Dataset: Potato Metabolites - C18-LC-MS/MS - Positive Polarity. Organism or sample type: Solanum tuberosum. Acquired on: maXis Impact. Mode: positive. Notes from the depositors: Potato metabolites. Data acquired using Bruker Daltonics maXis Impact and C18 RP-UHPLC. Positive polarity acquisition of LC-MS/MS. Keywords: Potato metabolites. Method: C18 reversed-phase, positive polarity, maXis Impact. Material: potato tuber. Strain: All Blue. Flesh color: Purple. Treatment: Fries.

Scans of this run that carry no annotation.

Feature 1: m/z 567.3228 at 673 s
98.0639, 6; 98.9856, 6; 108.0468, 6; 109.0245, 7; 127.0392, 8; 144.0632, 5; 145.0537, 11; 162.0739, 16; 163.0591, 6; 175.1458, 6; 177.0879, 8; 221.0844, 6; 261.0382, 10; 264.2673, 100; 265.2700, 17; 272.2798, 6; 281.2971, 13; 282.2718, 15; 310.3065, 9; 311.3202, 9; 356.8876, 6; 500.5024, 7; 518.4913, 21; 518.9786, 6; 519.5103, 11; 520.5113, 5; 522.5677, 6; 536.4931, 8

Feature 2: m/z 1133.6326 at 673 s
111.0854, 7; 122.0987, 7; 162.0776, 20; 247.2460, 6; 261.0413, 42; 262.0416, 9; 264.2663, 40; 265.2681, 13; 272.2699, 8; 296.2650, 12; 437.0794, 9; 516.4914, 8; 518.4925, 63; 519.4962, 30; 534.4921, 13; 536.5039, 100; 537.5078, 51; 538.5092, 15; 539.5319, 6; 598.1353, 51; 599.1564, 15; 615.2513, 6; 664.6263, 7; 778.5005, 11; 779.5133, 9; 954.5392, 10; 955.5512, 16; 956.5725, 6

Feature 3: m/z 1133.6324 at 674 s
162.0773, 51; 163.1867, 6; 261.0366, 48; 262.0358, 5; 264.2701, 45; 265.2742, 14; 272.2585, 6; 366.1158, 8; 437.0792, 9; 496.0724, 5; 516.4894, 7; 518.4914, 59; 519.5001, 20; 534.4885, 5; 535.4794, 5; 536.5042, 100; 537.5033, 53; 538.5049, 8; 541.5505, 5; 598.1383, 44; 599.1422, 16; 778.5207, 18; 779.5400, 8; 954.5558, 18; 954.6525, 7; 955.5643, 10; 1131.6196, 5; 1133.6484, 34

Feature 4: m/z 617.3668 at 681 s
146.0877, 28; 162.0780, 70; 163.0933, 33; 171.0596, 20; 172.9293, 20; 186.9646, 19; 191.0952, 19; 198.1154, 20; 250.9789, 19; 261.0423, 49; 262.3086, 24; 263.2401, 25; 269.9389, 25; 273.8522, 21; 287.9325, 20; 299.2869, 20; 329.9644, 21; 339.1107, 22; 351.9712, 31; 393.9699, 27; 398.9501, 23; 411.0099, 21; 413.9677, 20; 455.9860, 19; 475.9872, 34; 477.9763, 28; 540.0176, 100; 558.0283, 51

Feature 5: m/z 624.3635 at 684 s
331.9512, 3; 393.9704, 6; 415.9772, 3; 455.9818, 3; 475.9880, 6; 477.9896, 7; 540.0054, 18; 541.0073, 3; 558.0158, 8; 622.0278, 100

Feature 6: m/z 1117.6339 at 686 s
121.1031, 13; 145.0415, 12; 162.0759, 34; 179.1841, 11; 188.8340, 11; 261.0411, 29; 261.0762, 11; 262.0409, 12; 264.2669, 16; 280.2669, 16; 335.2545, 16; 502.4961, 23; 503.4835, 13; 520.5099, 100; 521.5132, 35; 522.5076, 13; 542.1649, 11; 598.1373, 29; 599.1413, 19; 614.5402, 12; 719.6611, 10; 762.5307, 14; 763.5926, 11; 805.1710, 10; 811.9840, 13; 934.6339, 11; 938.5427, 12; 1117.6328, 16

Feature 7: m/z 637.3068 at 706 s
121.0945, 6; 131.0773, 6; 138.0499, 7; 147.1151, 16; 148.1182, 6; 148.1642, 6; 161.1256, 6; 181.0417, 6; 227.0390, 6; 258.9061, 5; 262.2578, 7; 271.2080, 8; 271.2359, 6; 287.1754, 5; 351.1770, 8; 352.1842, 6; 393.0967, 7; 449.1487, 32; 449.3201, 5; 450.1600, 11; 566.3755, 7; 569.5693, 6; 581.2545, 26; 582.2341, 7; 593.3882, 6; 607.1012, 6; 633.4948, 6; 637.3058, 100

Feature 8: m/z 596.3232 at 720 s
84.0432, 5; 96.0430, 16; 109.0281, 6; 119.0870, 7; 121.0966, 6; 126.0565, 27; 138.0549, 100; 138.0838, 6; 139.0567, 17; 144.0663, 31; 145.0713, 6; 168.0648, 27; 186.0757, 28; 200.8845, 6; 204.0863, 28; 245.2218, 7; 246.2315, 6; 262.2534, 9; 280.2650, 19; 281.2686, 9; 298.2758, 19; 299.2754, 6; 314.2725, 6; 356.2790, 5; 534.4860, 9; 552.4998, 73; 553.4966, 25; 554.5176, 8

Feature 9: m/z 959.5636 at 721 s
109.0972, 3; 117.0589, 4; 133.0989, 3; 138.0541, 3; 147.1181, 3; 163.1476, 2; 175.1537, 3; 186.1470, 3; 189.1623, 4; 191.1474, 2; 233.2354, 2; 245.2193, 2; 261.2194, 3; 262.2280, 3; 264.2572, 2; 280.2429, 2; 335.2630, 6; 336.2661, 6; 343.2755, 2; 568.1846, 2; 596.5054, 3; 614.4832, 2; 615.4861, 2; 681.3433, 11; 682.3434, 8; 798.5115, 3; 954.7170, 4; 959.5688, 100

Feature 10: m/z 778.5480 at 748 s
91.0636, 7; 109.0993, 8; 111.1190, 8; 119.0811, 9; 131.0826, 7; 135.1225, 10; 137.0619, 8; 145.1040, 7; 147.1147, 7; 159.1214, 9; 161.1330, 9; 182.1591, 8; 184.0725, 100; 243.2400, 7; 261.2213, 24; 299.2412, 8; 335.2591, 43; 336.2640, 13; 337.2755, 43; 338.2679, 12; 347.2607, 7; 353.2530, 7; 353.3542, 8; 597.4916, 11; 598.4750, 8; 615.4993, 13; 759.5079, 7; 778.5508, 10
